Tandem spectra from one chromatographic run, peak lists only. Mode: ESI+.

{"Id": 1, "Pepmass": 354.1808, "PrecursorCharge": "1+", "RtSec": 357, "x": [74.097, 89.908, 96.079, 113.886, 132.055, 134.052, 217.764, 254.873, 303.307, 303.343, 314.205], "RelativeIntensity": [100, 5, 13, 5, 18, 38, 9, 5, 5, 7, 6]}

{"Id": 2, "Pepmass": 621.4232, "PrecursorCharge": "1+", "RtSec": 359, "x": [74.097, 147.186, 183.162, 185.159], "RelativeIntensity": [100, 10, 53, 13]}

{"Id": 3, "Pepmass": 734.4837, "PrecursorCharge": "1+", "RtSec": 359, "x": [57.071, 74.097, 75.100, 147.186, 183.162, 184.166, 185.159, 294.226, 403.294, 405.287], "RelativeIntensity": [2, 100, 3, 13, 53, 4, 50, 3, 2, 2]}

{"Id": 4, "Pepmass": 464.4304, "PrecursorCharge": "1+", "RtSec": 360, "x": [57.071, 74.097, 175.188, 303.312, 303.344, 368.138], "RelativeIntensity": [10, 100, 7, 8, 8, 6]}

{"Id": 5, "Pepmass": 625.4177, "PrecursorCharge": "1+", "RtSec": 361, "x": [57.071, 74.097, 75.101, 147.185, 183.162, 184.166, 185.159, 303.318], "RelativeIntensity": [2, 100, 2, 9, 26, 2, 34, 3]}

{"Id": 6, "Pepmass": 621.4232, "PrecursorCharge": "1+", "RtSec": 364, "x": [74.097, 147.186, 183.162, 185.159], "RelativeIntensity": [100, 9, 50, 13]}

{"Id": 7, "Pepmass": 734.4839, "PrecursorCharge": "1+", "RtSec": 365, "x": [74.097, 75.100, 147.186, 183.162, 184.165, 185.159, 283.263, 294.224, 303.328], "RelativeIntensity": [100, 3, 14, 50, 3, 49, 2, 3, 3]}

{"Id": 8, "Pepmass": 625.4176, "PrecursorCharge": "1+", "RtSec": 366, "x": [74.097, 75.100, 147.185, 183.163, 184.166, 185.159, 303.320, 482.579], "RelativeIntensity": [100, 3, 11, 24, 2, 34, 4, 2]}

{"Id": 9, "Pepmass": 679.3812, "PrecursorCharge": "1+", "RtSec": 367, "x": [57.070, 74.097, 96.079, 132.055, 134.052, 147.186, 183.163, 205.144, 241.096, 241.120, 243.119, 303.321, 350.185, 352.184], "RelativeIntensity": [3, 61, 10, 100, 19, 4, 18, 14, 3, 13, 5, 4, 8, 7]}

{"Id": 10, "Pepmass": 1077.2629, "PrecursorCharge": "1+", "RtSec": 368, "x": [91.058, 119.093, 222.871, 299.061, 303.324, 471.915, 556.540, 928.485, 1077.264], "RelativeIntensity": [10, 3, 3, 4, 6, 3, 3, 4, 100]}

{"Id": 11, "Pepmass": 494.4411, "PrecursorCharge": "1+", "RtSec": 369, "x": [57.071, 74.097, 218.118, 224.830], "RelativeIntensity": [10, 100, 5, 8]}

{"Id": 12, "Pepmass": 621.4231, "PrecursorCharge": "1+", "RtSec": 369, "x": [74.097, 147.186, 183.162, 185.159], "RelativeIntensity": [100, 10, 59, 14]}

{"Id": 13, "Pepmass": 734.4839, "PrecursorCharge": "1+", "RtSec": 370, "x": [74.097, 75.100, 147.186, 183.162, 184.166, 185.159, 283.264, 294.226, 303.329], "RelativeIntensity": [100, 2, 12, 47, 3, 42, 4, 3, 3]}

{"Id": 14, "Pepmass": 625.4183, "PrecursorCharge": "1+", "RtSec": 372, "x": [74.097, 75.100, 80.949, 147.185, 183.163, 185.159, 211.880, 218.000, 303.344, 356.233, 392.993], "RelativeIntensity": [100, 4, 6, 6, 21, 33, 3, 15, 4, 2, 3]}

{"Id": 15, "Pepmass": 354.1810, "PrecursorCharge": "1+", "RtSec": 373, "x": [74.097, 80.948, 81.064, 90.977, 96.079, 132.055, 134.053, 303.330], "RelativeIntensity": [100, 8, 6, 10, 18, 19, 39, 15]}

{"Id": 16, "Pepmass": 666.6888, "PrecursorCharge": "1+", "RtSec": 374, "x": [74.097, 191.091, 207.079, 268.223, 281.739, 309.326, 310.310, 319.939, 327.337, 593.597], "RelativeIntensity": [41, 5, 4, 5, 5, 23, 100, 6, 27, 10]}

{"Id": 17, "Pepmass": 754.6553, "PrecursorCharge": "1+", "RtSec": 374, "x": [57.071, 74.097, 303.319], "RelativeIntensity": [14, 100, 3]}

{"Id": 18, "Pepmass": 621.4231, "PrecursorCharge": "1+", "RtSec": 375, "x": [74.097, 147.186, 183.162, 185.160], "RelativeIntensity": [100, 10, 50, 15]}

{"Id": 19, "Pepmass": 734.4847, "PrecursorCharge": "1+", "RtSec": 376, "x": [57.070, 62.007, 74.097, 147.185, 155.087, 169.852, 183.162, 184.166, 185.159, 249.245, 283.262, 303.327, 311.293, 403.287], "RelativeIntensity": [3, 2, 100, 12, 3, 3, 46, 4, 43, 3, 6, 5, 3, 3]}

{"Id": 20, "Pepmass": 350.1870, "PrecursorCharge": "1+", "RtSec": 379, "x": [55.012, 66.937, 74.097, 91.120, 96.079, 107.845, 132.055, 169.024, 303.325], "RelativeIntensity": [2, 2, 100, 3, 17, 2, 71, 3, 5]}

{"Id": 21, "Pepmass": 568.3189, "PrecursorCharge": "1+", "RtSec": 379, "x": [74.097, 80.949, 90.977, 92.036, 96.079, 101.999, 132.055, 162.118, 183.161, 241.121], "RelativeIntensity": [95, 8, 8, 6, 12, 5, 100, 6, 14, 12]}

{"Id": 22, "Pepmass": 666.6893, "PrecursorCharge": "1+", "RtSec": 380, "x": [74.097, 222.849, 229.782, 309.326, 310.310, 327.339, 421.972, 446.325, 475.276], "RelativeIntensity": [30, 3, 4, 23, 100, 18, 4, 4, 4]}

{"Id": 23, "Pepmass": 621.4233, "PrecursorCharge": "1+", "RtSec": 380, "x": [74.097, 147.186, 183.162, 185.159, 303.327], "RelativeIntensity": [100, 8, 46, 11, 2]}

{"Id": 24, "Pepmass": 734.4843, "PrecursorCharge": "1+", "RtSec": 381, "x": [74.097, 75.100, 113.877, 118.880, 147.185, 183.163, 185.159, 264.088, 283.265], "RelativeIntensity": [100, 5, 4, 4, 11, 39, 41, 4, 8]}

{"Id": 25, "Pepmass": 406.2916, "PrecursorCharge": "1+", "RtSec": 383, "x": [74.097, 75.100, 148.958, 303.340], "RelativeIntensity": [100, 15, 4, 10]}

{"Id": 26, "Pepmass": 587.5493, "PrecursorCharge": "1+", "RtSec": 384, "x": [60.058, 60.082, 65.003, 82.946, 129.988, 217.798, 265.964, 303.338, 587.549], "RelativeIntensity": [5, 4, 4, 5, 10, 28, 6, 7, 100]}

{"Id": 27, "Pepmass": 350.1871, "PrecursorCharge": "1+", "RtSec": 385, "x": [74.097, 96.079, 132.055, 150.129, 202.226, 303.345], "RelativeIntensity": [100, 21, 76, 3, 3, 7]}

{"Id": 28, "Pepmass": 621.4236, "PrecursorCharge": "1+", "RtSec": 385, "x": [74.097, 147.186, 183.163, 185.160, 303.309, 303.345], "RelativeIntensity": [100, 9, 48, 13, 2, 3]}

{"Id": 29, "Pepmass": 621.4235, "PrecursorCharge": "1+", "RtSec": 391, "x": [57.071, 74.097, 87.038, 91.942, 145.816, 147.185, 183.163, 185.160, 219.127, 226.060, 248.776], "RelativeIntensity": [3, 100, 2, 2, 2, 8, 54, 12, 10, 2, 2]}

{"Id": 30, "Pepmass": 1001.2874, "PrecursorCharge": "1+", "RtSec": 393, "x": [73.047, 91.058, 114.073, 167.056, 223.064, 225.043, 285.009, 286.009, 299.063, 300.063, 355.070, 356.072, 359.029, 360.029], "RelativeIntensity": [63, 100, 12, 30, 12, 30, 61, 20, 65, 21, 53, 32, 60, 25]}

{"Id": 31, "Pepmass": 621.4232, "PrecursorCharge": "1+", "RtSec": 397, "x": [74.097, 106.113, 110.845, 147.186, 183.162, 185.159, 303.310, 303.345, 400.349, 422.085], "RelativeIntensity": [100, 3, 3, 12, 54, 12, 3, 6, 3, 3]}

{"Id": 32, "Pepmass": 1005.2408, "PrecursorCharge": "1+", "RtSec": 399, "x": [74.097, 77.894, 88.073, 90.977, 91.058, 167.056, 176.886, 287.009, 303.327, 503.383, 546.424, 1005.239], "RelativeIntensity": [6, 4, 3, 5, 10, 5, 4, 4, 8, 4, 4, 100]}

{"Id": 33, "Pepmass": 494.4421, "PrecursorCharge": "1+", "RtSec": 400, "x": [57.071, 74.097, 303.335], "RelativeIntensity": [17, 100, 10]}

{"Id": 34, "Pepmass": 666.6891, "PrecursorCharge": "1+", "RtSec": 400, "x": [74.097, 90.977, 131.930, 226.952, 303.324, 309.327, 310.310, 315.040, 327.336, 626.719], "RelativeIntensity": [25, 5, 3, 3, 10, 22, 100, 3, 24, 3]}

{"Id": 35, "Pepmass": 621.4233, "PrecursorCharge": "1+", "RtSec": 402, "x": [57.070, 73.018, 74.097, 147.186, 178.864, 183.162, 185.159, 303.309, 303.345, 372.298, 379.335, 417.836, 439.411, 612.761], "RelativeIntensity": [3, 3, 100, 7, 3, 43, 10, 5, 7, 3, 3, 3, 3, 4]}

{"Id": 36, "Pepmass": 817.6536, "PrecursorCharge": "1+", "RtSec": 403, "x": [74.097, 85.930, 200.853, 298.694, 303.314, 303.346, 321.933, 817.654], "RelativeIntensity": [11, 5, 6, 5, 7, 5, 6, 100]}

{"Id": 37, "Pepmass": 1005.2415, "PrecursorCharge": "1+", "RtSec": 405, "x": [73.048, 74.097, 79.077, 91.058, 122.995, 225.042, 265.963, 287.007, 299.062, 303.329, 409.267, 722.677, 1005.240], "RelativeIntensity": [4, 6, 4, 12, 4, 4, 6, 4, 5, 22, 4, 7, 100]}

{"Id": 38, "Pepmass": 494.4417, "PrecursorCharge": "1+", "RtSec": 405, "x": [57.070, 74.097, 269.837, 303.339], "RelativeIntensity": [7, 100, 4, 12]}

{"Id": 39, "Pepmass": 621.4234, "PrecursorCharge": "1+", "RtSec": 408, "x": [74.097, 82.976, 96.962, 147.185, 183.162, 185.159, 303.309, 303.345, 405.885, 449.860], "RelativeIntensity": [100, 4, 4, 7, 33, 7, 8, 7, 4, 4]}

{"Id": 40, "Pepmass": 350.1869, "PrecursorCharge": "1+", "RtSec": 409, "x": [74.097, 96.078, 132.055, 141.014, 303.314, 303.350], "RelativeIntensity": [100, 20, 73, 5, 11, 7]}

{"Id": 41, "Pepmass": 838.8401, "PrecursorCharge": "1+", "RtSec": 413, "x": [70.966, 74.097, 84.040, 90.977, 95.906, 111.913, 158.964, 226.952, 362.925, 430.913, 487.503, 668.530], "RelativeIntensity": [4, 26, 4, 46, 4, 4, 52, 100, 13, 7, 5, 5]}

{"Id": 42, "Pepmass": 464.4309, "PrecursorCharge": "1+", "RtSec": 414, "x": [57.071, 74.097, 91.984, 360.383], "RelativeIntensity": [12, 100, 5, 5]}

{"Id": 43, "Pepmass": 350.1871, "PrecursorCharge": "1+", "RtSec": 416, "x": [74.097, 96.079, 119.946, 132.055, 148.096, 197.054], "RelativeIntensity": [100, 20, 4, 63, 4, 4]}

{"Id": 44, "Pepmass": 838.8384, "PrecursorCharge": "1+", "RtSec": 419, "x": [74.097, 90.977, 102.010, 129.988, 155.960, 158.964, 226.952, 294.940, 303.313, 362.926, 385.251, 430.909], "RelativeIntensity": [23, 48, 4, 5, 4, 49, 100, 5, 11, 24, 4, 5]}

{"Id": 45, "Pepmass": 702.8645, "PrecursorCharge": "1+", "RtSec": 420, "x": [74.097, 80.873, 89.060, 90.977, 129.987, 158.964, 183.803, 217.262, 226.952, 294.938, 303.310, 303.344, 362.926], "RelativeIntensity": [20, 2, 3, 65, 5, 59, 2, 8, 100, 4, 2, 3, 6]}

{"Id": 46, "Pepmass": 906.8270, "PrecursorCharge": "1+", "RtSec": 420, "x": [74.097, 90.977, 158.964, 226.952, 294.940, 303.312, 303.346, 362.926, 430.914], "RelativeIntensity": [7, 53, 52, 100, 7, 5, 10, 20, 10]}

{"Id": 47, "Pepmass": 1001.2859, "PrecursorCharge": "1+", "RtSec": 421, "x": [73.048, 91.058, 167.055, 217.933, 225.043, 285.010, 286.009, 299.062, 300.062, 355.070, 356.071, 359.028, 360.030, 797.618], "RelativeIntensity": [58, 100, 25, 31, 28, 60, 20, 59, 22, 48, 28, 44, 26, 19]}

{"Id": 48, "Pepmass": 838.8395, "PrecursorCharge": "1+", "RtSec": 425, "x": [74.097, 90.977, 99.944, 113.857, 129.987, 158.964, 226.951, 294.940, 362.925, 430.916, 528.169, 754.146], "RelativeIntensity": [20, 47, 3, 3, 4, 48, 100, 4, 18, 5, 3, 3]}

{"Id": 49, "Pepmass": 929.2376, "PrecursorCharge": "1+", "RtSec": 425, "x": [73.047, 74.097, 90.977, 91.058, 167.055, 217.276, 225.042, 226.042, 239.095, 243.070, 299.062, 300.062, 303.321, 929.230], "RelativeIntensity": [10, 9, 8, 33, 15, 48, 49, 12, 9, 20, 50, 22, 10, 100]}

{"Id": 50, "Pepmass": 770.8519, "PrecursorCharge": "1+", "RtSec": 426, "x": [57.071, 74.097, 75.100, 90.977, 110.921, 129.988, 158.964, 226.952, 294.940, 303.314, 362.925], "RelativeIntensity": [4, 32, 3, 63, 2, 5, 59, 100, 4, 5, 9]}

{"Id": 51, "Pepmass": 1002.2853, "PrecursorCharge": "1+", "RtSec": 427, "x": [73.047, 91.058, 114.074, 167.056, 223.064, 225.042, 285.010, 287.008, 299.062, 355.070, 356.069, 357.067, 359.029, 360.027], "RelativeIntensity": [66, 100, 15, 35, 15, 39, 59, 17, 54, 40, 17, 20, 34, 15]}

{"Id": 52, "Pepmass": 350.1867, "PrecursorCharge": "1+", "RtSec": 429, "x": [74.097, 96.079, 132.055, 258.867], "RelativeIntensity": [100, 21, 69, 6]}

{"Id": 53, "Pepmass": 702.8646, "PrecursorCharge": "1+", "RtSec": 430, "x": [74.097, 89.060, 90.977, 129.988, 158.964, 226.952, 226.974, 294.938, 303.332, 362.925], "RelativeIntensity": [10, 3, 62, 3, 56, 100, 2, 3, 5, 5]}

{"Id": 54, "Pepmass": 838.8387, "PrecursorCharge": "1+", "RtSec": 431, "x": [74.097, 90.977, 158.964, 226.951, 226.977, 252.919, 294.940, 303.340, 362.924, 430.912, 770.766], "RelativeIntensity": [25, 49, 49, 100, 5, 3, 6, 6, 15, 6, 3]}

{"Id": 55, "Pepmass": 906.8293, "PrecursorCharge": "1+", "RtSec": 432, "x": [90.977, 151.107, 158.964, 226.951, 265.961, 294.940, 362.926, 430.911, 570.513, 857.614], "RelativeIntensity": [41, 3, 45, 100, 4, 9, 20, 8, 3, 3]}

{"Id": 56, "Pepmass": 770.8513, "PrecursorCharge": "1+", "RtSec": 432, "x": [57.071, 74.097, 75.100, 90.977, 129.987, 158.964, 226.952, 294.939, 362.928, 371.284], "RelativeIntensity": [4, 26, 3, 63, 5, 59, 100, 3, 10, 2]}

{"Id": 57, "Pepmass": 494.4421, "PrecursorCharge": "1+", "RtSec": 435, "x": [57.070, 74.097, 130.857, 190.212], "RelativeIntensity": [12, 100, 5, 6]}

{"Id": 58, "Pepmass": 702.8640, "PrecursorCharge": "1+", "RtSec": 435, "x": [74.097, 89.060, 90.977, 129.988, 158.964, 226.952, 294.939, 303.343, 362.928], "RelativeIntensity": [14, 3, 82, 3, 61, 100, 3, 2, 4]}

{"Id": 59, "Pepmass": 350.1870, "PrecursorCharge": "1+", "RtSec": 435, "x": [74.097, 96.079, 132.055, 180.004], "RelativeIntensity": [100, 13, 68, 7]}

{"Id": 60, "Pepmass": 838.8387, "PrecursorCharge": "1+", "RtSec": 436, "x": [74.097, 90.977, 158.964, 226.952, 294.939, 303.331, 362.926, 430.911, 433.222, 587.372, 656.268, 685.550, 694.658], "RelativeIntensity": [26, 45, 50, 100, 6, 6, 22, 6, 2, 2, 2, 2, 2]}

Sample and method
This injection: run type: blank
Data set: ChemProp2-Xenobiotic Metabolism
